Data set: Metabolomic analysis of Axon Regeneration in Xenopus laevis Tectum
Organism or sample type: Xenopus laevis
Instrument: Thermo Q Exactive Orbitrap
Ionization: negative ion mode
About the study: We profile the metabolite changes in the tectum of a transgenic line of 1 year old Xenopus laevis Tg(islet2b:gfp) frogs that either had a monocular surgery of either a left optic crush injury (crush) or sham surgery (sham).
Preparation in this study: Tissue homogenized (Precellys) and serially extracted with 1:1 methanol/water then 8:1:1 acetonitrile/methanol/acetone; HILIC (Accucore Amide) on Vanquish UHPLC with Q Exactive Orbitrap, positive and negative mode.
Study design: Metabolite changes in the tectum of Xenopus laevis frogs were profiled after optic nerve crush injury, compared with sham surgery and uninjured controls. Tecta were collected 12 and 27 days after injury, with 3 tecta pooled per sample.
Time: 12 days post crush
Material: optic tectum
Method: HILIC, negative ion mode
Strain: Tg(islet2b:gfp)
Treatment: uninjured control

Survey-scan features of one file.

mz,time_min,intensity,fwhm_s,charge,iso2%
171.8704,5.44,3.7e4,4,-,-
248.9605,5.44,3.6e4,5,-,-
157.8703,5.44,3.6e4,4,-,-
179.9022,5.44,3.5e4,5,-,-
107.9927,5.44,3.5e4,9,-,-
128.8771,5.44,3.5e4,4,-,-
258.8192,5.44,3.3e4,5,-,-
260.1407,5.44,3.3e4,6,-,-
184.8860,5.44,3.3e4,5,-,-
157.8622,5.44,3.2e4,5,-,-
215.8683,5.44,3.1e4,4,-,-
188.9327,5.44,3.0e4,4,-,-
240.8554,5.44,2.9e4,4,-,-
125.8720,5.44,2.9e4,4,-,-
267.8485,5.44,2.8e4,9,-,-
209.0614,5.44,2.7e4,4,-,-
297.8694,5.44,2.7e4,7,-,-
471.7101,5.44,2.6e4,4,-,-
217.8653,5.44,2.6e4,4,-,-
224.0772,5.44,2.6e4,4,-,-
156.0559,5.44,2.6e4,4,-,-
256.8220,5.44,2.6e4,5,-,-
183.8478,5.44,2.4e4,8,-,-
105.9592,5.44,2.4e4,3,-,-
187.1065,5.44,2.3e4,5,-,-
299.8664,5.44,2.2e4,4,-,-
168.8748,5.44,2.2e4,5,-,-
144.9765,5.44,2.2e4,5,-,-
194.9148,5.44,2.2e4,4,-,-
261.8132,5.44,2.1e4,5,-,-
416.6090,5.44,2.0e4,5,-,-
199.7994,5.44,1.9e4,20,-,-
253.8269,5.44,1.8e4,5,-,-
250.8843,5.44,1.6e4,6,-,-
181.8384,5.44,1.6e4,4,-,-
203.9468,5.44,1.6e4,12,-,-
191.9284,5.44,1.5e4,7,-,-
181.8993,5.44,1.5e4,9,-,-
465.7187,5.44,1.5e4,4,-,-
150.8858,5.44,1.5e4,5,-,-
247.8903,5.44,1.5e4,5,-,-
182.9881,5.44,1.5e4,5,-,-
182.8995,5.44,1.4e4,4,-,-
131.0354,5.44,1.4e4,9,-,-
152.8829,5.44,1.3e4,5,-,-
87.7162,5.44,1.2e4,4,-,-
293.0070,5.44,1.0e4,5,-,-
144.0558,5.44,9.4e3,5,-,-
117.9277,5.44,8.9e3,10,-,-
196.9120,5.44,7.7e3,7,-,-
993.5212,5.44,7.2e3,6,-,-
158.9903,5.46,2.0e5,9,1,-
212.9789,5.46,1.4e5,4,-,-
244.9856,5.46,1.2e5,4,-,-
162.9817,5.46,6.8e4,4,-,-
144.9909,5.46,5.0e4,4,-,-
68.9945,5.46,4.4e4,8,-,-
194.9882,5.46,3.7e4,4,-,-
386.0752,5.46,3.5e4,4,-,-
168.9887,5.46,2.7e4,4,-,-
336.0784,5.46,2.5e4,4,-,-
294.9826,5.46,2.3e4,5,-,-
178.9767,5.46,2.3e4,14,-,-
218.9632,5.46,2.1e4,5,-,-
225.8972,5.46,2.1e4,13,-,-
344.9794,5.46,2.0e4,7,-,-
231.8183,5.46,1.9e4,6,-,-
153.9914,5.46,1.6e4,9,-,-
421.2273,5.46,1.1e4,29,-,-
789.4464,5.46,1.1e4,17,-,-
87.7179,5.46,9.8e3,9,-,-
352.0733,5.46,9.2e3,9,-,-
325.1849,5.46,9.2e3,6,-,-
207.9308,5.46,9.1e3,4,-,-
128.9320,5.46,9.1e3,13,-,-
188.9712,5.46,8.1e3,12,-,-
303.9140,5.46,6.4e3,15,-,-
105.0182,5.53,1.9e5,3,-,-
102.9557,5.53,1.3e5,5,-,-
84.9500,5.53,6.9e4,5,-,-
223.8493,5.53,6.7e4,3,-,-
91.0040,5.53,5.9e4,5,-,-
92.9268,5.53,5.7e4,4,-,-
162.8421,5.53,5.5e4,4,-,-
128.9587,5.53,5.3e4,5,-,-
104.9528,5.53,5.0e4,5,-,-
94.9239,5.53,3.8e4,4,-,-
162.8429,5.53,2.4e4,4,-,-
68.9945,5.53,2.3e4,8,-,-
118.0036,5.53,2.0e4,5,-,-
265.8512,5.53,2.0e4,4,-,-
185.8652,5.53,1.6e4,4,-,-
94.9894,5.53,1.4e4,4,-,-
211.0585,5.53,9.0e3,6,-,-
287.0782,5.53,8.4e3,8,-,-
789.4336,5.53,8.1e3,8,-,-
131.9893,5.53,7.0e3,15,-,-
130.9557,5.53,6.5e3,6,-,-
262.9030,5.53,6.3e3,8,-,-
170.8702,5.54,2.0e5,5,-,-
221.8005,5.54,1.6e5,4,-,-
125.8993,5.54,1.6e5,5,1,30
172.8673,5.54,1.6e5,4,-,-
189.8576,5.54,1.5e5,4,-,-
186.1032,5.54,1.4e5,4,-,-
223.7986,5.54,1.3e5,4,-,-
125.8982,5.54,1.2e5,4,1,42
225.7957,5.54,9.9e4,4,1,22
381.1606,5.54,8.7e4,6,1,28
200.1190,5.54,8.3e4,6,-,-
162.8418,5.54,7.8e4,6,-,-
162.8349,5.54,6.5e4,5,-,-
250.1119,5.54,6.1e4,6,1,33
236.0960,5.54,5.6e4,6,-,-
116.9275,5.54,5.5e4,5,-,-
222.0802,5.54,5.2e4,6,1,46
305.9637,5.54,4.6e4,4,-,-
172.0912,5.54,4.6e4,4,-,-
224.8034,5.54,4.6e4,5,-,-
126.8801,5.54,4.2e4,4,-,-
258.9162,5.54,4.2e4,5,-,-
307.9611,5.54,3.9e4,4,-,-
248.8873,5.54,3.1e4,5,-,-
184.8861,5.54,3.1e4,4,-,-
128.8772,5.54,3.0e4,4,-,-
209.0615,5.54,2.9e4,6,-,-
238.8583,5.54,2.8e4,5,-,-
105.9593,5.54,2.8e4,5,-,-
232.1091,5.54,2.4e4,5,-,-
159.8686,5.54,2.4e4,4,-,-
309.9587,5.54,2.3e4,4,-,-
228.9029,5.54,2.3e4,4,-,-
172.9406,5.54,2.2e4,5,-,-
176.8168,5.54,2.2e4,4,-,-
191.8547,5.54,2.2e4,4,-,-
228.9941,5.54,2.1e4,5,-,-
174.8643,5.54,2.1e4,4,-,-
178.8149,5.54,2.0e4,5,-,-
183.8479,5.54,2.0e4,5,-,-
186.8831,5.54,1.9e4,4,-,-
238.0931,5.54,1.7e4,5,-,-
150.8859,5.54,1.6e4,5,-,-
230.8999,5.54,1.5e4,4,-,-
246.1250,5.54,1.5e4,5,-,-
168.8749,5.54,1.5e4,5,-,-
118.9297,5.54,1.4e4,12,-,-
152.8830,5.54,1.4e4,4,-,-
110.9990,5.54,1.3e4,6,-,-
418.0815,5.54,1.3e4,18,-,-
185.8449,5.54,1.3e4,3,-,-
316.8750,5.54,1.3e4,5,-,-
257.9193,5.54,1.2e4,4,-,-
326.9038,5.54,1.2e4,6,-,-
162.8938,5.54,1.2e4,4,-,-
121.0033,5.54,1.1e4,8,-,-
142.8958,5.54,1.1e4,20,-,-
162.8305,5.54,1.0e4,3,-,-
298.0967,5.54,9.4e3,9,-,-
242.9436,5.54,9.1e3,4,-,-
423.2078,5.54,9.1e3,3,-,-
196.9466,5.54,8.0e3,4,-,-
240.9288,5.54,7.9e3,4,-,-
206.9443,5.54,7.4e3,16,-,-
228.7987,5.54,6.6e3,6,-,-
306.8464,5.54,6.5e3,5,-,-
172.0644,5.54,6.3e3,5,-,-
180.9726,5.56,1.8e5,5,1,-
157.8717,5.56,1.1e5,7,-,-
170.9436,5.56,8.5e4,5,-,-
173.0845,5.56,7.1e4,4,1,-
248.9607,5.56,6.5e4,5,-,-
135.9701,5.56,6.2e4,5,-,-
157.8704,5.56,5.5e4,7,-,-
148.0066,5.56,3.6e4,6,-,-
238.9318,5.56,3.5e4,5,-,-
206.0126,5.56,2.8e4,5,-,-
127.0003,5.56,2.4e4,5,-,-
144.9766,5.56,2.3e4,5,-,-
316.9483,5.56,2.1e4,5,-,-
162.9118,5.56,2.0e4,6,-,-
208.9343,5.56,1.8e4,5,-,-
119.9460,5.56,1.8e4,5,-,-
162.9021,5.56,1.7e4,6,-,-
138.0187,5.56,1.6e4,6,-,-
129.9749,5.56,1.6e4,6,-,-
172.0924,5.56,1.6e4,13,-,-
114.9888,5.56,1.4e4,10,-,-
220.8710,5.56,1.3e4,8,-,-
306.9197,5.56,1.3e4,4,-,-
231.0711,5.56,1.2e4,5,-,-
142.9809,5.56,1.1e4,5,-,-
182.0220,5.56,1.1e4,8,-,-
172.0946,5.56,1.1e4,7,-,-
264.9349,5.56,1.0e4,6,-,-
262.9764,5.56,9.3e3,6,-,-
272.9321,5.56,9.2e3,5,-,-
296.8907,5.56,8.8e3,6,-,-
314.1127,5.56,8.7e3,7,-,-
270.0655,5.56,8.3e3,6,-,-
140.9119,5.56,7.6e3,7,-,-
